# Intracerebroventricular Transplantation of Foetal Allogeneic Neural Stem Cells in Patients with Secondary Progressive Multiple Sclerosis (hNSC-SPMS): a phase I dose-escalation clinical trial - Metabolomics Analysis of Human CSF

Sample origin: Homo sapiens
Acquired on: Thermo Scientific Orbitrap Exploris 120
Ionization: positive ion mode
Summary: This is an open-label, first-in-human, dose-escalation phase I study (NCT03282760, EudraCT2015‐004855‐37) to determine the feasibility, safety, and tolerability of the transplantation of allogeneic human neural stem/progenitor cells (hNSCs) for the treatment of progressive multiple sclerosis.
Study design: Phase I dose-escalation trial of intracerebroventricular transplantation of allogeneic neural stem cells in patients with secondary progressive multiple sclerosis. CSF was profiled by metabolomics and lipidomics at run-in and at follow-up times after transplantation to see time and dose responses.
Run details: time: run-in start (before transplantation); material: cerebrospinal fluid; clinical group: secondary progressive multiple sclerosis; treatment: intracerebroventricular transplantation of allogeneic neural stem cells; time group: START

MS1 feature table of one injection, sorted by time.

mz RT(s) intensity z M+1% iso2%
305.0980 57 5.6e5 1 12 -
327.0799 57 3.1e5 1 13 -
148.0605 57 1.1e5 - - -
99.0137 57 1.0e5 - - -
173.9803 57 8.4e4 - - -
126.9717 57 1.7e5 - - -
190.9875 57 2.5e5 - - -
214.0035 57 8.9e4 - - -
109.5155 57 5.3e4 - - -
170.9817 58 1.3e5 - - -
142.9665 58 1.2e5 - - -
99.0138 58 1.2e5 - - -
155.0028 59 6.0e4 - - -
224.0670 59 5.3e4 - - -
372.1004 60 4.3e5 - - -
297.0825 60 3.9e5 - - -
373.0981 60 3.3e5 - - -
225.0604 60 7.9e4 - - -
90.0085 60 7.3e4 - - -
86.0966 60 8.8e5 1 4 -
120.0809 60 2.8e5 1 8 -
556.1727 60 5.5e4 - - -
223.0637 61 7.6e5 - - -
464.1305 61 3.0e5 - - -
99.0138 61 1.4e5 - - -
132.0657 62 1.3e5 - - -
299.0792 62 5.0e4 - - -
90.0084 62 7.4e4 - - -
467.8014 62 7.3e4 - - -
221.9821 63 9.6e4 - - -
90.0084 63 7.4e4 - - -
244.9981 63 1.8e5 - - -
203.9716 64 9.6e4 - - -
151.0965 64 1.9e5 - - -
391.0912 64 1.1e5 - - -
341.2687 64 7.7e4 - - -
110.5218 64 6.0e4 - - -
73.5318 64 1.5e5 - - -
168.0631 64 9.9e4 - - -
218.1387 64 7.6e4 - - -
174.0818 64 6.1e4 - - -
374.0976 64 5.7e4 - - -
129.0660 64 1.1e5 - - -
213.0758 64 5.1e4 - - -
167.0554 65 1.8e5 - - -
99.0138 65 1.7e5 - - -
485.8121 65 8.2e4 - - -
173.0784 65 9.1e5 - - -
465.1271 65 2.1e5 - - -
153.0659 66 2.3e5 - - -
112.5279 66 6.4e4 - - -
99.0138 66 1.4e5 - - -
119.5280 66 9.0e4 - - -
90.0085 67 6.2e4 - - -
466.1271 67 5.5e4 - - -
91.0060 67 1.6e5 - - -
209.9641 67 1.4e5 - - -
233.9799 67 7.1e4 - - -
259.1540 67 5.1e4 - - -
189.9617 68 1.2e5 - - -
250.9907 68 1.1e5 - - -
90.0085 68 8.5e4 - - -
100.0114 68 5.9e5 - - -
217.9567 68 3.1e5 - - -
230.9848 68 8.6e4 - - -
110.5219 68 6.6e4 - - -
230.9884 68 5.7e4 - - -
204.9852 68 1.6e5 - - -
204.0267 68 1.2e5 - - -
176.0318 68 5.8e4 - - -
98.0137 69 2.0e5 - - -
99.0138 69 1.3e5 - - -
207.9723 69 8.9e4 - - -
194.0424 69 7.4e4 - - -
233.9835 69 5.5e4 - - -
112.5197 69 5.2e4 - - -
117.0548 69 9.6e4 - - -
116.0528 70 2.3e5 - - -
99.0138 70 1.4e5 - - -
81.5206 72 3.5e5 - - -
90.0084 72 7.7e4 - - -
155.0028 72 7.1e4 - - -
100.1123 72 5.7e4 - - -
110.5218 72 6.2e4 - - -
99.0138 73 1.6e5 - - -
147.0553 73 1.1e5 - - -
99.0122 73 5.1e4 - - -
89.0084 74 1.2e5 - - -
99.0138 74 1.4e5 - - -
110.5218 74 5.6e4 - - -
90.0085 76 7.0e4 - - -
99.0139 77 1.5e5 - - -
110.5219 77 6.1e4 - - -
100.0141 78 1.2e5 - - -
429.0887 78 4.9e4 - - -
130.9665 79 4.1e5 - - -
90.0084 79 8.3e4 - - -
90.5071 79 4.0e5 - - -
269.1384 79 7.4e4 - - -
143.0396 80 8.5e4 - - -
314.2771 80 1.5e5 - - -
173.0807 80 5.5e4 - - -
149.0449 81 1.0e5 - - -
369.3516 81 6.6e4 1 33 -
84.0809 81 1.2e5 - - -
367.1500 81 8.1e4 - - -
91.0276 82 6.0e4 - - -
68.9935 82 5.4e4 - - -
90.0084 82 8.2e4 - - -
182.9851 82 3.6e5 - - -
161.9696 82 5.0e4 - - -
158.0029 83 4.0e5 1 6 -
79.0179 83 2.8e5 - - -
99.0139 83 1.6e5 - - -
70.0125 83 1.5e5 - - -
91.5048 83 1.5e5 - - -
114.0735 83 1.3e5 - - -
480.1573 83 8.3e4 - - -
262.0922 83 6.0e4 - - -
117.0548 83 1.1e5 - - -
148.9770 84 4.1e5 - - -
87.0041 84 1.6e5 - - -
101.0963 84 1.4e5 - - -
341.3051 84 9.6e4 1 28 -
99.5313 84 1.3e5 - - -
595.1374 84 6.5e4 - - -
90.5260 84 9.2e5 - - -
239.2369 85 8.6e4 - - -
154.9669 85 5.9e4 - - -
130.0080 85 7.6e4 - - -
176.0134 86 8.8e4 - - -
555.1763 86 7.7e4 - - -
110.5219 86 6.3e4 - - -
148.0185 86 5.3e4 - - -
101.0118 87 4.9e4 - - -
120.0809 87 6.4e5 1 9 -
327.2531 87 5.0e4 - - -
90.0085 87 9.3e4 - - -
184.9855 87 2.3e5 - - -
170.0964 87 1.5e5 - - -
298.0816 87 7.5e4 - - -
159.9691 88 1.6e5 - - -
108.5177 88 1.0e5 - - -
167.0896 88 5.7e5 1 5 -
200.9723 88 1.8e5 - - -
99.0138 88 1.4e5 - - -
101.5089 88 1.1e5 - - -
87.0806 89 2.4e5 - - -
83.0375 89 7.4e4 - - -
151.9497 90 7.5e4 - - -
281.2475 90 7.8e4 - - -
99.0139 90 1.6e5 - - -
110.5219 91 5.3e4 - - -
100.5101 91 8.0e5 - - -
131.9744 92 1.0e5 - - -
90.0085 92 7.2e4 - - -
120.0237 92 6.2e4 - - -
178.9907 93 5.0e4 - - -
146.0529 94 6.4e4 - - -
186.9809 94 9.2e4 - - -
100.0759 95 9.1e5 1 6 -
122.0578 97 7.4e4 - - -
90.0085 97 8.8e4 - - -
255.2319 97 1.9e5 - - -
149.9530 99 1.2e5 - - -
283.2632 99 1.7e5 - - -
90.0085 99 6.3e4 - - -
103.0392 100 1.7e5 - - -
99.0138 100 1.2e5 - - -
110.5218 100 5.1e4 - - -
114.9717 102 2.3e5 - - -
255.3755 102 1.1e5 - - -
184.9609 102 8.6e4 - - -
176.9719 102 7.9e5 1 3 -
236.9387 102 6.7e4 - - -
131.9037 102 5.4e4 - - -
99.0138 103 1.0e5 - - -
187.9596 103 6.8e4 - - -
174.9765 103 4.9e4 - - -
194.1176 103 1.5e5 - - -
177.9671 103 6.2e4 - - -
159.9647 103 1.2e5 1 19 -
90.0085 103 6.9e4 - - -
362.2256 103 5.1e4 - - -
240.1806 104 1.1e5 - - -
156.9660 104 2.3e5 - - -
247.1665 104 1.5e5 - - -
148.9584 104 6.9e4 - - -
252.0727 104 2.0e5 - - -
204.9668 104 1.7e5 - - -
173.0784 104 9.2e4 - - -
220.1180 104 1.2e5 - - -
233.0995 104 7.0e4 - - -
110.5218 104 5.0e4 - - -
296.1353 105 7.0e4 - - -
140.0683 105 2.9e5 - - -
232.1544 105 2.1e5 - - -
166.0862 105 1.3e5 - - -
99.0138 105 1.2e5 - - -
277.1258 106 3.8e5 1 12 -
